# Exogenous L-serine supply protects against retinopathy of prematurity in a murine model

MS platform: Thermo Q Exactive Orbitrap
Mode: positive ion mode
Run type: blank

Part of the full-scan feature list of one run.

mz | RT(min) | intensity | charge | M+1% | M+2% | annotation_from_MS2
184.9205 | 2.99 | 6.4e4 | - | - | - |
262.1430 | 2.99 | 6.3e4 | - | - | - |
295.1895 | 2.99 | 6.3e4 | - | - | - |
285.9968 | 2.99 | 6.1e4 | - | - | - |
209.1530 | 2.99 | 5.8e4 | - | - | - |
120.9930 | 2.99 | 5.7e4 | - | - | - |
122.0093 | 2.99 | 5.5e4 | - | - | - |
487.8380 | 2.99 | 5.5e4 | - | - | - |
72.9986 | 2.99 | 5.4e4 | - | - | - |
119.0856 | 2.99 | 5.3e4 | - | - | - |
219.1373 | 2.99 | 5.3e4 | - | - | - |
89.0191 | 2.99 | 5.2e4 | - | - | - |
193.1217 | 2.99 | 5.0e4 | - | - | - |
175.1477 | 2.99 | 4.8e4 | - | - | - |
211.1686 | 2.99 | 4.7e4 | - | - | - |
172.1691 | 3.02 | 2.5e5 | 1 | 8 | - |
158.1535 | 3.02 | 2.1e5 | - | - | - |
239.1270 | 3.02 | 2.1e5 | - | - | - |
163.0749 | 3.02 | 1.6e5 | - | - | - |
279.0925 | 3.02 | 1.3e5 | - | - | - |
95.0859 | 3.02 | 9.1e4 | - | - | - |
203.1060 | 3.02 | 8.9e4 | - | - | - |
239.0300 | 3.02 | 8.8e4 | - | - | - |
271.9812 | 3.02 | 8.5e4 | - | - | - |
253.1062 | 3.02 | 6.6e4 | - | - | - |
542.9050 | 3.02 | 6.4e4 | - | - | - |
192.1376 | 3.02 | 5.8e4 | - | - | - |
181.1218 | 3.02 | 5.8e4 | - | - | - |
326.1953 | 3.02 | 5.7e4 | - | - | - |
101.0600 | 3.02 | 4.8e4 | - | - | - |
544.9010 | 3.02 | 4.7e4 | - | - | - |
167.9932 | 3.04 | 9.1e5 | 1 | 5 | 6 |
311.1843 | 3.04 | 1.6e5 | - | - | - |
442.3364 | 3.04 | 1.4e5 | 1 | 23 | - |
91.0546 | 3.04 | 7.4e4 | - | - | - |
121.1012 | 3.04 | 5.4e4 | - | - | - |
238.0985 | 3.06 | 7.2e5 | 1 | 12 | 30 |
123.0804 | 3.06 | 2.6e5 | 1 | 6 | - |
118.0652 | 3.06 | 1.3e5 | - | - | - |
183.0776 | 3.06 | 5.8e4 | - | - | - |
384.2944 | 3.08 | 1.5e5 | 1 | 17 | - |
367.2679 | 3.08 | 1.2e5 | 1 | 19 | - |
217.1064 | 3.08 | 8.7e4 | - | - | - |
105.0337 | 3.08 | 5.4e4 | - | - | - |
111.0806 | 3.08 | 5.2e4 | - | - | - |
125.0152 | 3.08 | 5.0e4 | - | - | - |
149.0594 | 3.10 | 3.2e5 | 1 | 6 | - |
96.0811 | 3.10 | 2.0e5 | - | - | - |
174.1306 | 3.10 | 1.5e5 | - | - | - |
140.1431 | 3.10 | 1.5e5 | - | - | - |
277.0786 | 3.10 | 1.1e5 | - | - | - |
341.0402 | 3.10 | 7.2e4 | - | - | - |
356.0459 | 3.10 | 5.9e4 | - | - | - |
139.1353 | 3.13 | 5.2e5 | 1 | 8 | - |
172.0963 | 3.15 | 1.1e5 | - | - | - |
309.2261 | 3.17 | 5.8e5 | 1 | 12 | - |
171.1487 | 3.17 | 5.8e5 | 1 | 7 | - |
207.1585 | 3.17 | 2.9e5 | 1 | 8 | - |
163.1324 | 3.17 | 1.6e5 | - | - | - |
201.1016 | 3.17 | 5.1e4 | - | - | - |
115.0754 | 3.17 | 4.7e4 | - | - | - |
234.1329 | 3.19 | 5.4e5 | 1 | 8 | - |
259.9812 | 3.19 | 7.9e4 | - | - | - |
145.0140 | 3.19 | 4.8e4 | - | - | - |
162.0401 | 3.21 | 8.0e4 | - | - | - |
231.9500 | 3.21 | 7.8e4 | - | - | - |
245.9656 | 3.21 | 6.9e4 | - | - | - |
172.1327 | 3.21 | 6.4e4 | - | - | - |
97.0652 | 3.21 | 6.3e4 | - | - | - |
251.1271 | 3.21 | 5.7e4 | - | - | - |
207.1234 | 3.24 | 1.1e5 | 1 | 12 | - |
233.1165 | 3.24 | 5.8e4 | - | - | - |
251.1845 | 3.26 | 8.6e5 | 1 | 11 | - |
109.1014 | 3.26 | 1.1e5 | - | - | - |
103.9554 | 3.28 | 1.9e5 | - | - | - |
183.1011 | 3.30 | 2.3e5 | 1 | 8 | - |
145.0131 | 3.30 | 5.1e4 | - | - | - |
98.0716 | 3.32 | 1.3e6 | - | - | - |
101.0712 | 3.32 | 7.4e5 | - | - | - |
112.0871 | 3.32 | 4.5e5 | - | - | - |
140.0815 | 3.32 | 3.9e5 | - | - | - |
102.0664 | 3.32 | 3.4e5 | - | - | - |
110.0714 | 3.32 | 3.3e5 | - | - | - |
117.0659 | 3.32 | 3.2e5 | - | - | - |
97.0764 | 3.32 | 2.5e5 | - | - | - |
137.0819 | 3.32 | 2.3e5 | - | - | - |
87.0557 | 3.32 | 2.3e5 | - | - | - |
99.0556 | 3.32 | 2.3e5 | - | - | - |
114.0663 | 3.32 | 2.3e5 | - | - | - |
113.0711 | 3.32 | 2.2e5 | - | - | - |
122.0713 | 3.32 | 2.2e5 | - | - | - |
128.0817 | 3.32 | 2.0e5 | - | - | - |
126.0661 | 3.32 | 1.8e5 | - | - | - |
116.0819 | 3.32 | 1.5e5 | - | - | - |
127.0865 | 3.32 | 1.4e5 | - | - | - |
100.0509 | 3.32 | 1.3e5 | - | - | - |
154.0971 | 3.32 | 1.3e5 | - | - | - |
155.0923 | 3.32 | 1.3e5 | - | - | - |
141.0768 | 3.32 | 1.2e5 | - | - | - |
89.0714 | 3.32 | 1.2e5 | - | - | - |
115.0867 | 3.32 | 1.2e5 | - | - | - |
103.0868 | 3.32 | 1.2e5 | - | - | - |
103.0505 | 3.32 | 1.2e5 | - | - | - |
151.0975 | 3.32 | 1.1e5 | - | - | - |
156.0763 | 3.32 | 1.1e5 | - | - | - |
131.0813 | 3.32 | 1.0e5 | - | - | - |
138.0659 | 3.32 | 9.7e4 | - | - | - |
144.0766 | 3.32 | 9.6e4 | - | - | - |
136.0867 | 3.32 | 9.4e4 | - | - | - |
91.0506 | 3.32 | 9.4e4 | - | - | - |
130.0610 | 3.32 | 8.7e4 | - | - | - |
139.0976 | 3.32 | 8.4e4 | - | - | - |
170.0919 | 3.32 | 7.8e4 | - | - | - |
167.0923 | 3.32 | 7.5e4 | - | - | - |
95.0608 | 3.32 | 7.4e4 | - | - | - |
99.0669 | 3.32 | 7.2e4 | - | - | - |
142.0973 | 3.32 | 7.1e4 | - | - | - |
123.0665 | 3.32 | 7.1e4 | - | - | - |
129.0657 | 3.32 | 6.9e4 | - | - | - |
142.0609 | 3.32 | 6.7e4 | - | - | - |
158.0920 | 3.32 | 6.3e4 | - | - | - |
153.0766 | 3.32 | 6.0e4 | - | - | - |
115.0503 | 3.32 | 5.7e4 | - | - | - |
169.1079 | 3.32 | 5.6e4 | - | - | - |
89.0350 | 3.32 | 5.5e4 | - | - | - |
165.1130 | 3.32 | 5.0e4 | - | - | - |
127.0614 | 3.32 | 5.0e4 | - | - | - |
73.0654 | 3.34 | 2.5e5 | - | - | - |
149.1169 | 3.34 | 1.1e5 | - | - | - |
343.2946 | 3.34 | 5.1e4 | - | - | - |
226.1794 | 3.37 | 6.0e5 | 1 | 11 | - |
244.1899 | 3.37 | 2.5e5 | - | - | - |
193.1429 | 3.39 | 7.6e5 | 1 | 7 | - |
88.0220 | 3.39 | 6.1e5 | - | - | - |
128.0527 | 3.39 | 5.7e5 | - | - | - |
376.2581 | 3.39 | 1.7e5 | - | - | - |
393.2847 | 3.39 | 1.7e5 | - | - | - |
117.0911 | 3.39 | 1.3e5 | - | - | - |
188.0368 | 3.39 | 1.1e5 | - | - | - |
119.9937 | 3.39 | 1.0e5 | - | - | - |
147.0103 | 3.39 | 9.6e4 | - | - | - |
167.1062 | 3.39 | 8.0e4 | - | - | - |
160.0245 | 3.39 | 7.2e4 | - | - | - |
210.1692 | 3.39 | 5.8e4 | - | - | - |
281.0261 | 3.39 | 5.7e4 | - | - | - |
240.9946 | 3.39 | 5.5e4 | - | - | - |
323.2054 | 3.39 | 4.8e4 | - | - | - |
111.0918 | 3.41 | 3.0e5 | 1 | 5 | - |
144.9505 | 3.41 | 5.2e4 | - | - | - |
73.0766 | 3.43 | 2.5e5 | - | - | - |
75.0558 | 3.43 | 2.1e5 | - | - | - |
102.0664 | 3.43 | 2.0e5 | - | - | - |
87.0557 | 3.43 | 1.9e5 | - | - | - |
84.0561 | 3.43 | 1.7e5 | - | - | - |
112.0871 | 3.43 | 1.7e5 | - | - | - |
89.0714 | 3.43 | 1.1e5 | - | - | - |
85.0401 | 3.43 | 8.5e4 | - | - | - |
89.0350 | 3.43 | 7.3e4 | - | - | - |
128.0818 | 3.43 | 7.1e4 | - | - | - |
117.1055 | 3.43 | 4.7e4 | - | - | - |
144.9818 | 3.47 | 5.7e6 | 1 | 4 | 46 |
233.9141 | 3.47 | 9.2e5 | 1 | 4 | 89 |
103.9554 | 3.47 | 2.2e5 | - | - | - |
237.9103 | 3.47 | 1.5e5 | 1 | 6 | - |
266.1046 | 3.47 | 9.4e4 | 1 | 10 | - |
115.0948 | 3.47 | 6.4e4 | - | - | - |
105.9536 | 3.50 | 7.2e4 | - | - | - |
130.0861 | 3.52 | 2.0e5 | 1 | 5 | - |
190.1068 | 3.52 | 1.9e5 | 1 | 9 | - |
146.0808 | 3.58 | 7.9e4 | - | - | - |
167.9931 | 3.61 | 2.9e6 | 1 | 6 | 8 |
270.9409 | 3.61 | 5.6e5 | 1 | 7 | 41 |
156.1379 | 3.61 | 4.4e5 | 1 | 8 | - |
225.9473 | 3.61 | 2.4e5 | 1 | 6 | - |
396.9007 | 3.61 | 1.3e5 | 1 | 15 | 53 |
332.9633 | 3.61 | 6.0e4 | - | - | - |
116.0707 | 3.61 | 4.8e4 | - | - | - |
103.9554 | 3.70 | 1.6e5 | - | - | - |
136.0213 | 3.72 | 1.5e5 | 1 | 6 | 3 |
114.0914 | 3.74 | 1.0e6 | - | - | - | C6H12NO+
192.1224 | 3.74 | 8.3e5 | 1 | 6 | - |
132.1017 | 3.74 | 1.3e5 | 1 | 5 | - |
283.1742 | 3.74 | 5.9e4 | 1 | 14 | - |
80.0499 | 3.78 | 2.4e5 | 1 | 5 | - |
181.0255 | 3.80 | 3.3e5 | 1 | 4 | - |
192.1588 | 3.83 | 1.1e5 | 1 | 9 | - |
103.9554 | 3.87 | 1.5e5 | - | - | - |
100.0760 | 3.92 | 4.7e5 | 1 | 4 | - |
239.1481 | 4.00 | 2.5e5 | 1 | 11 | - |
298.0959 | 4.00 | 7.3e4 | - | - | - |
103.9554 | 4.12 | 1.5e5 | - | - | - |
146.1172 | 4.16 | 7.8e4 | 1 | 9 | - |
92.0373 | 4.19 | 3.7e5 | - | - | - |
109.0762 | 4.19 | 7.9e4 | - | - | - |
91.0295 | 4.19 | 6.0e4 | - | - | - |
195.1221 | 4.23 | 5.2e5 | - | - | - |
103.9554 | 4.23 | 1.6e5 | - | - | - |
128.0527 | 4.25 | 5.6e4 | - | - | - |
320.0427 | 4.32 | 5.4e4 | - | - | - |
98.0716 | 4.36 | 1.5e6 | - | - | - |
